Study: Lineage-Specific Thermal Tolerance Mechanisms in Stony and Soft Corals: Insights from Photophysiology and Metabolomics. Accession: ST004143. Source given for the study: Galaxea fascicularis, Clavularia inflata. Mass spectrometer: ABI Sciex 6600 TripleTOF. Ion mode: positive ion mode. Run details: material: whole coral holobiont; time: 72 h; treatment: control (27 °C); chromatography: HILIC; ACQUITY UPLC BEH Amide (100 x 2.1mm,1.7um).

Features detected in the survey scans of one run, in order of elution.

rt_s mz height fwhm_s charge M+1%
54 329.248 2.8e6 6 - -
54 605.421 2.7e6 7 - -
54 444.161 2.7e6 3 - -
54 405.261 2.6e6 3 - -
54 295.190 2.0e6 3 - -
54 411.190 2.0e6 8 - -
54 631.435 1.9e6 4 - -
54 348.262 1.7e6 4 - -
54 311.237 1.6e6 5 - -
54 251.066 1.4e6 3 - -
55 225.087 6.2e6 3 - -
55 179.045 5.4e6 3 - -
55 273.108 3.9e6 4 - -
55 165.030 2.9e6 5 - -
55 151.050 2.4e6 3 - -
55 231.174 2.3e6 3 - -
55 181.122 2.1e6 9 - -
55 582.364 1.5e6 7 - -
55 915.361 1.4e6 8 - -
55 163.112 1.2e6 3 - -
55 331.263 1.2e7 6 1 22
55 403.284 4.5e6 7 - -
55 321.279 4.0e6 6 - -
55 251.200 2.8e6 5 - -
55 266.114 2.2e6 4 - -
55 560.416 2.1e6 7 - -
55 316.103 1.7e6 3 - -
55 207.124 1.4e6 6 - -
56 189.087 5.9e6 5 - -
56 303.268 4.2e6 6 - -
56 792.566 3.2e6 5 1 47
56 176.984 2.5e6 9 - -
56 174.987 2.3e6 9 - -
56 596.413 1.9e6 4 - -
56 473.177 1.6e6 7 - -
56 575.435 1.3e6 5 - -
56 472.193 1.3e6 6 - -
56 369.264 5.8e6 5 - -
56 456.198 2.9e6 5 - -
56 864.625 1.6e6 3 - -
56 371.109 1.6e6 7 - -
56 240.098 1.3e6 6 - -
57 430.182 9.1e6 3 1 25
57 344.145 4.6e6 7 - -
57 568.382 4.3e6 11 - -
57 946.549 1.4e6 4 - -
57 151.087 1.4e6 25 - -
57 125.090 1.3e6 9 - -
58 850.609 1.2e7 5 1 45
58 434.322 1.1e7 5 2 42
58 283.011 1.0e7 5 - -
58 317.134 7.4e6 6 1 17
58 97.040 4.2e6 6 - -
58 425.808 3.5e6 5 2 64
58 569.384 3.2e6 11 - -
58 428.366 2.6e6 3 - -
58 171.076 2.5e6 7 - -
58 618.458 1.8e6 3 - -
58 243.098 1.7e6 4 - -
58 363.048 1.4e6 3 - -
58 474.198 1.4e6 15 - -
58 784.295 1.3e6 6 - -
58 615.404 1.3e6 3 - -
58 281.013 1.2e7 5 - -
58 546.400 1.2e7 11 1 34
58 429.373 5.7e6 4 - -
58 219.098 5.0e6 7 - -
58 257.124 4.0e6 6 - -
58 261.108 3.8e6 5 - -
58 464.239 3.7e6 9 1 37
58 417.202 2.8e6 5 - -
58 235.092 2.6e6 5 - -
58 561.416 2.0e6 3 - -
58 361.051 1.5e6 3 - -
58 696.438 1.4e6 3 - -
58 956.556 1.2e6 5 - -
59 126.055 1.5e7 5 - -
59 168.066 1.5e7 5 - -
59 612.409 1.4e7 4 1 36
59 590.427 1.4e7 4 1 34
59 355.248 9.1e6 5 1 23
59 321.242 7.3e6 9 1 22
59 429.203 5.7e6 5 - -
59 452.239 5.0e6 6 1 29
59 353.269 4.6e6 9 1 22
59 237.064 4.0e6 5 - -
59 108.045 2.6e6 4 - -
59 836.594 2.0e6 3 - -
59 143.082 1.9e6 12 - -
59 210.076 1.6e6 4 - -
59 972.567 1.4e6 7 - -
59 305.134 1.4e6 5 - -
59 292.129 1.3e6 5 - -
59 204.100 1.3e6 5 - -
59 110.060 1.1e6 5 - -
60 100.076 4.6e6 7 - -
60 338.135 3.8e6 7 - -
60 281.124 2.0e6 7 - -
60 463.342 1.9e6 4 - -
60 942.558 1.1e6 5 - -
60 867.362 1.1e6 3 - -
60 366.166 1.1e6 3 - -
61 137.071 6.4e6 21 - -
61 245.113 2.7e6 7 - -
61 780.634 2.6e6 18 1 53
61 498.172 2.0e6 6 - -
61 703.269 1.0e6 9 - -
62 456.335 9.6e6 7 2 48
62 894.636 7.7e6 5 1 49
62 339.253 5.1e6 9 1 25
62 447.822 3.1e6 5 - -
62 79.021 2.7e6 5 - -
62 784.631 2.3e6 14 1 60
62 227.103 1.8e6 22 - -
62 228.124 1.4e6 5 - -
62 659.245 1.2e6 3 - -
62 572.540 1.1e6 11 - -
62 438.358 8.1e6 3 1 28
62 605.570 2.7e6 20 - -
62 84.064 1.4e6 25 - -
63 289.103 5.4e6 7 - -
63 752.603 5.2e6 15 1 52
63 138.103 3.7e6 102 - -
63 397.295 3.0e6 5 - -
63 304.263 2.0e6 5 - -
63 590.551 1.9e6 16 - -
63 408.151 1.5e6 3 - -
64 162.103 4.8e6 99 - -
64 253.145 3.4e6 20 - -
64 482.395 2.1e6 26 - -
64 110.097 1.8e6 60 - -
64 353.134 1.6e6 5 - -
64 314.277 1.1e6 5 - -
64 356.352 9.1e6 7 1 26
64 317.211 8.9e6 11 1 22
64 359.371 8.6e6 8 - -
64 493.279 4.4e6 10 - -
64 174.103 3.0e6 84 - -
64 435.324 2.6e6 12 - -
64 453.149 1.7e6 9 - -
64 485.356 1.7e6 5 - -
64 171.117 1.3e6 6 - -
64 131.086 1.3e6 7 - -
64 355.114 1.0e6 5 - -
65 351.217 1.2e7 5 1 26
65 333.206 8.9e6 5 1 22
65 604.567 6.2e6 17 - -
65 259.206 5.9e6 9 1 25
65 530.333 4.3e6 10 1 37
65 938.662 3.7e6 6 1 45
65 586.556 3.7e6 18 1 53
65 373.199 2.1e6 6 - -
65 258.193 2.0e6 6 - -
65 592.190 1.6e6 45 - -
65 175.148 1.6e6 9 - -
66 478.348 1.6e7 5 2 47
66 315.195 8.2e6 5 1 20
66 305.211 4.3e6 5 - -
66 430.190 3.8e6 13 - -
66 139.087 3.2e6 11 - -
66 495.296 2.3e6 9 - -
66 806.614 1.5e6 12 - -
66 738.588 1.5e6 12 - -
66 134.081 1.4e6 4 - -
66 175.123 1.4e6 40 - -
66 161.132 1.4e6 11 - -
66 394.136 1.3e6 3 - -
66 827.314 1.2e6 51 - -
66 213.164 1.1e6 4 - -
66 133.101 1.0e6 7 - -
66 464.166 1.0e6 3 - -
66 264.218 1.5e7 7 1 18
66 275.201 4.2e6 10 - -
66 469.835 3.8e6 6 - -
66 535.288 3.4e6 9 1 32
66 389.267 2.8e6 7 - -
66 164.118 2.4e6 82 - -
66 293.211 2.4e6 7 - -
66 471.340 2.3e6 5 - -
66 126.103 2.2e6 36 - -
66 413.155 1.9e6 24 - -
66 481.201 1.9e6 60 - -
66 178.109 1.9e6 95 - -
66 497.224 1.8e6 8 - -
66 249.185 1.5e6 5 - -
66 283.206 1.4e6 5 - -
66 303.268 1.3e6 5 - -
66 216.124 1.3e6 20 - -
66 534.276 1.3e6 7 - -
66 269.226 1.2e6 5 - -
66 494.283 1.2e6 8 - -
66 302.220 1.2e6 6 - -
66 161.096 1.1e6 5 - -
66 400.378 1.1e6 3 - -
66 644.230 1.0e6 10 - -
67 548.504 4.3e6 13 - -
67 438.334 4.1e6 9 1 28
67 195.123 3.1e6 6 - -
67 176.118 3.0e6 98 - -
67 96.081 2.8e6 73 - -
67 402.394 1.7e6 4 - -
67 293.161 1.7e6 10 - -
67 164.082 1.7e6 57 - -
67 321.279 1.6e6 5 - -
67 200.118 1.4e6 62 - -
67 227.129 1.4e6 13 - -
67 166.134 1.3e6 22 - -
67 332.267 1.3e6 5 - -
67 211.098 1.2e6 7 - -
67 187.107 1.1e6 4 - -
68 710.557 1.2e7 12 - -
68 421.308 4.3e6 9 - -
68 123.055 3.3e6 6 - -
68 125.107 2.4e6 88 - -
68 724.573 1.8e6 12 - -
68 712.563 1.6e6 10 - -
68 451.256 1.5e6 7 - -
68 531.497 1.1e6 8 - -
68 155.010 1.1e7 9 - -
68 813.577 4.9e6 7 1 49
68 378.166 4.1e6 8 - -
68 451.329 3.1e6 10 - -
68 507.370 2.4e6 5 2 68
68 880.575 2.3e6 17 - -
68 359.219 2.1e6 13 - -
68 450.335 1.8e6 7 - -
68 750.548 1.6e6 15 - -
68 769.277 1.3e6 14 - -
68 181.122 1.1e6 5 - -
68 204.124 1.0e6 13 - -
69 429.274 1.0e7 9 1 24
69 448.320 2.2e6 12 - -
69 799.562 1.9e6 5 - -
69 549.508 1.9e6 12 - -
70 379.261 1.0e7 11 - -
70 711.560 5.3e6 14 - -
70 374.363 3.8e6 7 - -
70 530.493 3.1e6 11 - -
70 491.848 2.7e6 6 2 55
70 415.258 2.0e6 12 - -
70 982.689 1.7e6 5 - -
70 345.242 1.6e6 5 - -
70 500.361 1.5e7 6 2 53
70 696.541 5.5e6 13 1 39
70 410.303 4.3e6 9 - -
70 454.365 3.3e6 17 - -
70 369.264 3.1e6 5 - -
70 427.353 2.8e6 20 - -
70 728.568 1.7e6 15 - -
71 110.071 1.4e7 79 - -
71 98.071 1.1e7 101 - -
71 878.569 1.1e7 25 1 58
71 109.076 1.1e7 98 - -
71 95.060 9.7e6 98 - -
71 84.056 8.8e6 79 - -
71 111.067 6.5e6 98 - -
71 163.098 5.3e6 77 - -
71 134.071 5.1e6 98 - -
71 148.087 4.6e6 102 - -
71 112.087 4.4e6 83 - -
71 175.098 3.8e6 92 - -
71 120.056 3.4e6 97 - -
71 177.113 3.2e6 90 - -
71 150.103 3.1e6 80 - -
71 113.071 3.1e6 65 - -
71 135.067 3.0e6 97 - -
71 121.076 2.9e6 69 - -
71 189.113 2.7e6 94 - -
71 147.092 2.2e6 60 - -
71 150.077 2.2e6 99 - -
71 158.071 1.8e6 88 - -
71 159.067 1.7e6 62 - -
71 85.051 1.7e6 59 - -
71 127.073 1.5e6 56 - -
71 88.076 1.2e6 13 - -
71 308.118 1.2e6 6 - -
71 171.067 1.0e6 7 - -
72 576.447 1.2e7 12 1 35
72 96.056 8.6e6 77 - -
72 126.077 7.4e6 99 - -
72 593.276 6.7e6 5 1 34
72 306.134 5.9e6 7 - -
72 512.188 3.2e6 16 - -
72 137.082 2.8e6 82 - -
72 534.488 2.2e6 13 - -
72 396.287 1.6e6 10 - -
72 112.051 1.2e6 7 - -
72 165.113 2.5e6 87 - -
72 128.107 2.4e6 89 - -
72 99.092 2.1e6 98 - -
72 493.354 2.0e6 7 - -
72 119.060 1.8e6 86 - -
72 152.118 1.8e6 69 - -
72 514.362 1.3e6 6 - -
72 140.082 1.2e6 19 - -
72 143.081 1.2e6 5 - -
73 598.429 1.2e7 14 1 36
73 346.331 6.9e6 7 - -
73 380.264 2.3e6 10 - -
73 290.211 1.5e6 7 - -
73 614.403 1.5e6 10 - -
73 516.478 1.2e6 7 - -
73 125.090 1.1e6 9 - -
73 556.241 1.0e6 5 - -
74 363.251 2.6e6 16 - -
74 136.062 1.1e6 11 - -
74 180.113 1.1e6 21 - -
74 522.374 1.3e7 7 2 51
74 355.248 5.2e6 7 1 27
74 488.214 2.7e6 14 - -
74 529.383 1.6e6 5 - -
74 178.097 1.5e6 60 - -
75 256.263 5.5e6 9 1 17
75 239.149 4.8e6 7 - -
75 562.431 4.3e6 13 - -
75 151.098 2.2e6 73 - -
75 513.861 2.1e6 6 - -
75 166.097 2.1e6 57 - -
75 508.327 1.5e6 7 - -
75 127.058 1.4e6 13 - -
75 97.040 1.3e6 10 - -
75 525.219 1.2e6 5 - -
76 584.414 5.8e6 14 - -
76 164.093 3.5e6 71 - -
76 187.079 2.4e6 17 - -
76 515.366 2.4e6 6 2 56
76 214.109 2.0e6 91 - -
76 400.415 7.6e6 9 1 31
76 277.180 3.8e6 7 - -
76 151.123 2.8e6 86 - -
76 98.097 2.1e6 79 - -
76 173.107 1.8e6 67 - -
76 154.097 1.6e6 8 - -
76 103.050 1.3e6 7 - -
76 676.232 1.1e6 5 - -
76 551.897 1.0e6 4 - -
76 249.185 1.0e6 4 - -
77 185.092 5.4e6 7 - -
77 760.608 2.1e6 7 - -
78 333.129 3.6e6 9 - -
78 429.150 3.0e6 9 - -
78 161.107 2.5e6 75 - -
78 585.417 2.3e6 12 - -
78 758.593 2.1e6 9 - -
78 842.284 2.0e6 70 - -
78 109.028 1.1e6 12 - -
78 172.087 2.3e6 90 - -
78 782.508 2.3e6 9 - -
78 565.244 2.2e6 6 - -
78 384.383 1.7e6 8 - -
78 563.435 1.5e6 11 - -
78 398.399 1.3e6 6 - -
78 291.272 1.2e6 13 - -
78 238.109 1.0e6 9 - -
79 734.593 1.3e7 7 1 52
79 123.092 7.7e6 92 - -
79 94.065 3.8e6 94 - -
79 88.514 3.8e6 9 - -
79 160.087 3.8e6 90 - -
79 122.097 3.5e6 77 - -
79 137.107 3.3e6 78 - -
79 919.791 3.0e6 5 1 58
79 190.109 2.3e6 77 - -
79 107.060 1.9e6 68 - -
79 207.124 1.5e6 57 - -
79 178.134 1.5e6 58 - -
79 191.154 1.3e6 27 - -
79 147.067 1.2e6 12 - -
79 227.129 1.2e6 17 - -
79 165.139 1.2e6 49 - -
80 144.066 7.8e6 19 - -
80 732.578 5.3e6 7 1 52
80 161.082 4.1e6 92 - -
80 370.368 3.2e6 9 - -
80 199.098 2.3e6 53 - -
80 535.874 2.2e6 4 - -
80 87.092 2.1e6 73 - -
80 537.379 2.0e6 6 - -
80 784.525 2.0e6 13 - -
80 190.134 1.4e6 69 - -
80 544.387 1.0e7 7 2 76
80 586.371 2.4e6 12 - -
80 905.776 1.9e6 5 - -
81 564.159 1.0e6 8 - -
82 574.432 1.6e6 14 - -
82 573.408 1.2e6 5 - -
82 206.091 1.1e6 6 - -
82 706.561 2.7e6 7 1 38
82 283.175 2.4e6 7 - -
82 159.092 1.9e6 95 - -
82 187.072 1.8e6 8 - -
82 891.759 1.7e6 7 - -
82 300.203 1.6e6 8 - -
82 125.090 1.3e6 7 - -
82 213.164 1.2e6 8 - -
82 560.416 1.1e6 6 - -
83 215.104 1.8e6 68 - -
83 990.577 1.7e6 18 - -
83 163.123 1.5e6 48 - -
83 988.562 1.2e6 6 - -
